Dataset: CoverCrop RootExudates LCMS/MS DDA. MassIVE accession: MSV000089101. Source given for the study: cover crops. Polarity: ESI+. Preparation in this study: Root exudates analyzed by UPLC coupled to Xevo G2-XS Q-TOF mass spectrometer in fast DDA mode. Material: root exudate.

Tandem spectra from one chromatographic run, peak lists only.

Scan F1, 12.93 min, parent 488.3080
strong (>30%): 376.270 363.313 470.448 449.293 447.267 320.704 247.052 428.387 447.309 124.079 133.089 392.353 233.146 358.319

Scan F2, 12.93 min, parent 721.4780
strong (>30%): 721.485
weak (<5%): 533.380 254.832 580.541 510.359 533.416 620.899 469.337 532.861 688.442 649.537 225.097 217.112 396.856

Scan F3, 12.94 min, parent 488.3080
strong (>30%): 411.980 305.137 214.973 74.029 233.116 266.205 243.202 267.871 370.346 384.901 470.474 447.428 123.114 366.288

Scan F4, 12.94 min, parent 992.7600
strong (>30%): 992.746
medium (5-30%): 975.708 976.732
weak (<5%): 177.111 133.087 485.292 975.734 341.349 976.702 263.140 423.237 181.187 177.103 978.468

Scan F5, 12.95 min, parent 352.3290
strong (>30%): 270.280
medium (5-30%): 271.283
weak (<5%): 102.092 265.131 88.076 116.107

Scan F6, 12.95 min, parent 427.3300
strong (>30%): 409.350 83.084 83.089 95.083 189.127 285.186 125.100 271.205 409.339 272.221 387.270
medium (5-30%): 107.086 175.106 240.187

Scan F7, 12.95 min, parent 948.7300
strong (>30%): 948.723
medium (5-30%): 931.695 133.087
weak (<5%): 385.374 932.718 932.691 341.337 341.348 222.148 117.095 635.364 353.220 935.612 423.218

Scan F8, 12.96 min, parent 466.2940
strong (>30%): 425.218 425.279 385.192 425.333 425.198 207.998 284.195 352.998 301.171 425.252 133.081
medium (5-30%): 426.224 268.271 183.174

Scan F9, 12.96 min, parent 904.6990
strong (>30%): 904.696
medium (5-30%): 887.662 888.662 133.086
weak (<5%): 177.112 385.370 265.166 177.102 888.706 133.094 341.350 89.060 397.241 887.708

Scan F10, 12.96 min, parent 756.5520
strong (>30%): 620.427 461.355 553.090 479.261 249.080 206.099 317.936 302.196 714.317 589.324 595.850 608.420 720.028 175.101

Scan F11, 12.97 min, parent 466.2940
strong (>30%): 425.278 425.203 426.298 426.221 240.252 290.093 425.292 268.128 311.264 448.369 234.162 227.125 249.216
medium (5-30%): 424.265

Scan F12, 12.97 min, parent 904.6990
strong (>30%): 904.699
medium (5-30%): 887.666 888.663 341.341
weak (<5%): 133.085 221.142 177.111 887.699 89.064 385.364 117.093 89.058 265.167 83.089

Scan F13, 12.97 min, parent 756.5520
strong (>30%): 756.556
medium (5-30%): 552.288 293.153 387.160 529.208 716.339 439.034 533.288 685.395 223.100 311.180 598.425 751.096 710.403

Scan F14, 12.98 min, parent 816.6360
strong (>30%): 799.617 816.630 177.116
medium (5-30%): 133.086 800.624 117.096 89.060 341.336 385.360 309.189 221.138 731.644 133.077 596.063

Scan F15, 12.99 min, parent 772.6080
strong (>30%): 772.609 133.087 755.598
medium (5-30%): 177.118 89.060 177.110 756.594 503.303 221.146 117.088 177.099 309.190 569.216 117.096

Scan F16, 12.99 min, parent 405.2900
strong (>30%): 163.057 159.118 319.111 271.172 405.293 187.145 250.048
medium (5-30%): 120.993 149.131 191.095 278.975 188.162 315.312 96.087

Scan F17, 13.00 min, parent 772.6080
strong (>30%): 772.616 755.599 177.115 133.088 89.061
medium (5-30%): 756.600 385.368 756.624 353.214 756.579 309.198 341.351 503.316 283.173

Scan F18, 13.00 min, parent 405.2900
strong (>30%): 163.061 149.040 231.216 249.168 255.174 109.106 279.976
medium (5-30%): 385.830 251.191 307.220 163.148 164.062 165.078 115.960

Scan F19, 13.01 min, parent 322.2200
strong (>30%): 166.082 281.048 237.146 165.171 69.068 145.100 265.026 166.044 191.118 123.040 128.059 224.155 149.052
medium (5-30%): 153.141

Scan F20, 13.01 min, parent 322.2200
strong (>30%): 322.221
medium (5-30%): 281.065 292.219 235.144 278.190 91.053 209.117 197.126 238.139 237.151 121.062 290.754 207.032 222.128

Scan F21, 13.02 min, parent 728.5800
strong (>30%): 133.086 728.585 711.574 177.113
medium (5-30%): 712.562 341.343 117.088 125.133 89.059 459.277 711.544 385.381 459.308 233.201

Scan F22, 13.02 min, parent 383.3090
strong (>30%): 383.312 147.124 214.105 175.119 79.056 95.091 191.191 123.121 165.155 367.245 365.204 206.196 98.067 102.019

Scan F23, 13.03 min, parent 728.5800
strong (>30%): 133.085 177.115 459.286 711.569 169.207 712.565
medium (5-30%): 341.342 385.366 265.166 89.061 297.317 229.162 460.289 711.544

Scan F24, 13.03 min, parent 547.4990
strong (>30%): 210.185
medium (5-30%): 211.198 227.210 227.223 530.489
weak (<5%): 531.495 423.207 530.512 228.209 228.835 227.197 485.378 96.085 306.170

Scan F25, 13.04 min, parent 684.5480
strong (>30%): 133.087 341.349 667.543 177.115 89.061
medium (5-30%): 267.165 415.251 385.368 265.168 684.555 549.329 175.102 113.130 491.441

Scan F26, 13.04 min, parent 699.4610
strong (>30%): 699.471
weak (<5%): 175.142 323.210 363.194 484.732 566.233 199.100 362.020 99.083 252.186 312.038 637.456 159.141 286.103

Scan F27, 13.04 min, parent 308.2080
strong (>30%): 209.122
medium (5-30%): 224.156 206.222 250.161 279.112 225.135 266.196 290.146 226.155 236.124 105.028 221.117 175.116 160.109

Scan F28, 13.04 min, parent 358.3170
strong (>30%): 116.056 268.043 229.117 88.020 149.139 176.063 97.105
medium (5-30%): 341.209 167.999 331.674 244.121 259.136 88.028 95.089

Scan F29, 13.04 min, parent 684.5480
strong (>30%): 133.085 667.538 177.113 89.062 133.095 221.143
medium (5-30%): 668.528 385.364 684.548 297.322 341.346 298.319 353.220 117.096

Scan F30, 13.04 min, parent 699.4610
strong (>30%): 207.102 117.088 367.014 279.175 599.537 243.097 429.789 564.643 566.281 637.506 420.299 504.221 659.405 538.229

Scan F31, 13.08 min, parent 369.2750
strong (>30%): 329.289 236.153 190.135 151.072 108.055 137.137 313.196 235.158 237.149 191.100 83.087 225.078 169.105 197.105

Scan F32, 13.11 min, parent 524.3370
strong (>30%): 516.785 135.058 89.064 240.158 283.182 483.347 125.134 310.054 503.975 145.030 347.190 479.405 374.787 483.366

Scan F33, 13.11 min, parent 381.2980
strong (>30%): 284.297
medium (5-30%): 331.347 95.087 335.142 206.158 121.097
weak (<5%): 169.013 264.278 102.093 119.085 243.180 87.041 89.075 215.176

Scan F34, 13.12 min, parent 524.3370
strong (>30%): 171.126 483.402 510.139 225.170 95.087 438.956 216.145 462.889 89.059 123.947 263.113 265.024 285.270

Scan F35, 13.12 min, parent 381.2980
strong (>30%): 284.299
medium (5-30%): 285.297 123.117 276.293
weak (<5%): 109.105 151.144 309.138 139.148 293.130 269.235 96.921 105.078 221.075 239.111

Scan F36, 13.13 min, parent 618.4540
strong (>30%): 377.083 278.164 593.577 312.284 501.319 560.299 431.281 87.045 275.076 336.234 573.302 540.433 583.440
medium (5-30%): 133.089

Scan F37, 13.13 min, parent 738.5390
strong (>30%): 483.383 467.368 721.563 592.498 710.422 590.374 590.406 124.086
medium (5-30%): 608.401 549.424 626.920 283.267 476.746 602.409

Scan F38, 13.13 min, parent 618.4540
strong (>30%): 321.223 259.990 372.065 584.426 109.101 375.234 601.451 175.098 507.244 601.205 148.094 291.187 334.198 431.265

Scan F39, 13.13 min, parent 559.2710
strong (>30%): 302.070 488.434 148.115 548.501 100.114 439.343 549.725 480.342 265.158 444.249 447.290 290.926 415.039 484.891

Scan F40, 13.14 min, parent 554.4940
strong (>30%): 536.511
medium (5-30%): 537.508 282.274 264.270 247.236 133.104 477.419 224.072 434.997 445.274 264.282
weak (<5%): 409.766 249.150 121.099

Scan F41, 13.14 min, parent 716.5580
strong (>30%): 536.504 554.518 537.513
medium (5-30%): 536.532 555.515 282.279 199.104 506.525 171.112 555.537 272.271
weak (<5%): 245.125 529.352 272.251

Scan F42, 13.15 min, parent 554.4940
strong (>30%): 536.506
medium (5-30%): 537.506 537.522 135.120 264.267 389.266 518.495 282.285 473.502 385.235 107.087 408.975 505.318 300.290

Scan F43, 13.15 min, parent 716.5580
strong (>30%): 536.505 554.518 555.521 537.516
medium (5-30%): 513.327 233.187
weak (<5%): 282.288 165.091 273.265 675.345 678.499 530.081 284.271 323.090

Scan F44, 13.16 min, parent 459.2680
strong (>30%): 385.223
medium (5-30%): 329.154 329.169 273.095 386.233 386.221
weak (<5%): 330.165 330.154 179.059 384.129 253.124 418.341 331.149 419.345

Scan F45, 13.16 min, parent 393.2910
strong (>30%): 109.109 296.240 222.086 147.118 141.126 185.100 287.274 349.254 205.197 98.104
medium (5-30%): 161.100 263.169 189.156 317.320

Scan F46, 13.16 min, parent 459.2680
strong (>30%): 385.221 329.158
medium (5-30%): 386.226 273.096 330.164 253.127
weak (<5%): 179.061 181.070 205.159 329.137 179.050 254.133 441.342 313.118

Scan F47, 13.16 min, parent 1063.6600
strong (>30%): 824.068 646.417 949.981 906.048 1043.285 984.584
medium (5-30%): 765.005 714.546 1034.426 1009.932

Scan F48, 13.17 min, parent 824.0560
strong (>30%): 824.059
weak (<5%): 399.234 174.072 449.315 607.281 703.015 290.117 691.365 624.512 751.444 145.128 548.008 631.257 784.084

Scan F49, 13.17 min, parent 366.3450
strong (>30%): 284.299
medium (5-30%): 285.300 285.315 285.289 102.094
weak (<5%): 263.185 302.205 317.318 205.092 81.069 206.126 249.070 285.107 164.081

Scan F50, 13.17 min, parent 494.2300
strong (>30%): 448.398 453.332 293.133 412.269 453.316 358.309 224.947 284.192 448.238 476.377 481.775 224.939 425.302 434.159

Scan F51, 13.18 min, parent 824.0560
strong (>30%): 824.057
weak (<5%): 441.304 145.106 508.965 818.089 687.472 639.367 341.241 700.970 437.771 559.387 519.236 729.847 405.322

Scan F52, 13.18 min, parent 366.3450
strong (>30%): 284.298
medium (5-30%): 177.167 285.299 297.273 233.151 139.058 251.127 239.101 349.295 123.124 179.071 121.112 165.048 130.127

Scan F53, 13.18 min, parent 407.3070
strong (>30%): 165.175 234.233 234.225 175.158 133.089 119.094 123.112 111.123 149.139 82.074 326.170 147.118 319.140 177.159

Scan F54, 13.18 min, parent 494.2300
strong (>30%): 412.282 224.948 467.108
medium (5-30%): 357.287 369.308 209.116 133.095 454.379 263.133 199.131 81.073 153.060 354.293 355.661

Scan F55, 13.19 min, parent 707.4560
strong (>30%): 707.465
medium (5-30%): 678.923 301.083 376.105 644.522 115.083 283.163 425.321
weak (<5%): 159.147 231.171 433.233 551.316 599.832 313.269

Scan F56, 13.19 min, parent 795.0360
strong (>30%): 795.043
medium (5-30%): 146.089
weak (<5%): 507.317 219.215 695.694 450.227 457.360 749.236 437.079 477.412 537.486

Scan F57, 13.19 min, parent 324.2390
strong (>30%): 284.293 284.304 135.882 250.170 225.082 310.079 284.069 306.177 79.055 224.147 281.110 322.256 108.052 81.998

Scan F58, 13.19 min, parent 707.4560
strong (>30%): 707.458
medium (5-30%): 411.249 644.489 376.104 315.190 582.165 635.958 663.473 159.127 524.219 667.370 540.164 221.188 251.182

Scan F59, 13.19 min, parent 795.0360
strong (>30%): 795.037
weak (<5%): 516.912 410.253 521.470 107.969 289.100 175.127 508.344 452.177 151.151 709.161 791.937 323.233 413.210

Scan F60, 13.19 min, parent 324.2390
strong (>30%): 324.238 269.217 105.075 224.091 212.143 196.116
medium (5-30%): 175.152 202.857 268.107 294.138 152.058 184.110 233.855 242.191

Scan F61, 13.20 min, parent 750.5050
strong (>30%): 750.508
medium (5-30%): 584.505
weak (<5%): 514.365 415.157 190.115 319.199 393.198 115.080 176.129 334.057 693.395 335.250 481.365 414.934

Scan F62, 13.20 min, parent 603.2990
strong (>30%): 73.036 402.462 279.213 319.225 388.249 222.976 380.241 496.264 509.963 522.253

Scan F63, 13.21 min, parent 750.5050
strong (>30%): 750.513
weak (<5%): 688.536 585.479 722.433 313.272 465.248 466.249 447.307

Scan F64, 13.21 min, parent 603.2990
strong (>30%): 603.302
medium (5-30%): 449.183 305.139 502.400 109.106 186.125 361.231 449.312 476.210 527.426 319.199 374.263 401.175 373.735

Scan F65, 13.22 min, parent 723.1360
strong (>30%): 723.142
medium (5-30%): 277.217 455.392 564.470 250.194 486.348 682.033 408.365
weak (<5%): 674.521 99.079 528.284 633.265 580.336 643.545

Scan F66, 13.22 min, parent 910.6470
strong (>30%): 910.646
medium (5-30%): 387.281 291.230 370.276 388.264 369.266 748.496 97.021 387.264
weak (<5%): 888.503 300.244 388.279 690.090 516.355

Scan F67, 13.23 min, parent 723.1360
strong (>30%): 517.906 175.143 657.498 683.464 117.090 179.120 667.433 697.464 287.142
medium (5-30%): 254.242 604.327 407.311 441.297 444.078

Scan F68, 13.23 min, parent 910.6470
strong (>30%): 910.640 387.278
medium (5-30%): 674.968 699.498 824.878 321.215 852.540 853.524 403.267 834.594 498.247 565.566 594.399 177.121

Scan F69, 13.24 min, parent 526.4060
strong (>30%): 133.091 89.062 133.084 357.943 444.132 392.329 178.129 419.659 444.341 481.047 81.072 320.229 327.203
medium (5-30%): 124.085

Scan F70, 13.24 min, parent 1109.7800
strong (>30%): 586.106
medium (5-30%): 662.175 951.239 1007.800 677.573 244.227 494.242

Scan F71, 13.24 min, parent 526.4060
strong (>30%): 444.360 133.087 508.435 89.057
medium (5-30%): 327.212 481.438 243.121 444.342 485.229 470.176 262.155 353.235 481.336 445.363

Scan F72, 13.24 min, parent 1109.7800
strong (>30%): 1109.780
medium (5-30%): 455.398 964.128 518.171
weak (<5%): 1046.549 191.940 712.621 1062.980

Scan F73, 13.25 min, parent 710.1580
strong (>30%): 710.162
medium (5-30%): 436.222 238.189 693.400 210.147 525.339 223.058 283.263 692.794 387.239 123.117 157.098 429.296 678.433

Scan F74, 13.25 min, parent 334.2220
strong (>30%): 334.219 149.028 264.173 106.066 263.164 208.124 124.108 277.090 107.085 95.087 250.154 293.217 57.071 135.011

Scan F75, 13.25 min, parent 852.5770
strong (>30%): 852.580
weak (<5%): 790.511 371.104 113.067 667.337 807.637 487.328 783.542 441.280 224.067 342.025 391.432 191.127 820.488

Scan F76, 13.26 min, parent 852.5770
strong (>30%): 852.577
weak (<5%): 661.844 506.353 845.921 175.125 814.606 355.072 724.437 132.988 142.827 429.348 614.110 351.255 359.881

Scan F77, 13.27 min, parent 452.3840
strong (>30%): 210.150 128.072 182.153
medium (5-30%): 210.166 111.047 182.164 100.077 375.288 100.111 138.071 202.077 371.176 133.093 111.054

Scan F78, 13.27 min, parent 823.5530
strong (>30%): 823.543
medium (5-30%): 442.302 366.350 805.750 597.108 816.116 175.145 591.481 549.032 661.565 680.197 739.366
weak (<5%): 107.957 162.120

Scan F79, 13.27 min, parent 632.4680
strong (>30%): 337.297 389.141 236.140 463.417 471.418 195.064 501.328 493.524 591.443 222.074 259.130 423.371 367.369 614.541

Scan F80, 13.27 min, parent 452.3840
strong (>30%): 210.148 128.070 210.159 111.043
medium (5-30%): 182.154 100.080 110.064 129.078 133.086 371.165 211.162 83.085 452.378 211.150

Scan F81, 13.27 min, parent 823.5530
strong (>30%): 823.554
medium (5-30%): 403.312
weak (<5%): 113.062 636.523 535.401 328.019 552.359 523.169 493.346 433.087 789.106 722.958 484.360 592.365

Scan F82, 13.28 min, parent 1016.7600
strong (>30%): 1016.749
medium (5-30%): 227.201 227.210
weak (<5%): 359.280 1000.762 519.018 858.910 971.347 214.141 684.742 919.706 271.237 620.219 292.111

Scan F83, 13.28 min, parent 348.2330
strong (>30%): 211.082 260.172 249.135 123.044 81.031 348.232 95.082 121.103 177.098 267.203 320.239 334.249 143.081 191.094

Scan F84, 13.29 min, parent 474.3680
strong (>30%): 81.072 300.053 131.091 428.300 412.228 433.309 132.085 183.067 345.157 435.268 178.063 135.075 310.321 311.122

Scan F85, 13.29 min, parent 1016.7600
strong (>30%): 1016.749
medium (5-30%): 227.201
weak (<5%): 228.212 513.298 353.125 280.179 674.422 111.004 975.969 999.685 901.270 1000.709 1000.773 221.145

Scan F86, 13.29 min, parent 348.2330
strong (>30%): 125.071 348.234 81.069 109.097 173.120 304.129 133.108 222.127 250.097 121.103 291.162 135.114 277.179 308.206

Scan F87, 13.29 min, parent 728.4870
strong (>30%): 728.496
weak (<5%): 465.954 387.281 169.187 461.215 346.228

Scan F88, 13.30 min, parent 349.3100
strong (>30%): 303.169 293.290 93.066 180.029 97.100 290.144 223.131 179.109 260.180 290.185 233.157 258.983 83.086 95.081

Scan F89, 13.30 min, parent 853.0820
strong (>30%): 853.084
weak (<5%): 432.074 608.966 449.101 349.183 545.372 195.103 127.153 290.199 373.090 430.084 435.374 717.567 225.046

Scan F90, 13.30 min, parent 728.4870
strong (>30%): 728.496
weak (<5%): 488.010 721.808 347.302 531.911 611.535 529.216 489.346 587.499 701.215

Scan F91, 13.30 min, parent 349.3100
strong (>30%): 303.154 135.120 95.051 83.085 97.100 81.067 95.084 249.277 331.329
medium (5-30%): 307.205 83.090 111.121 237.162 246.146
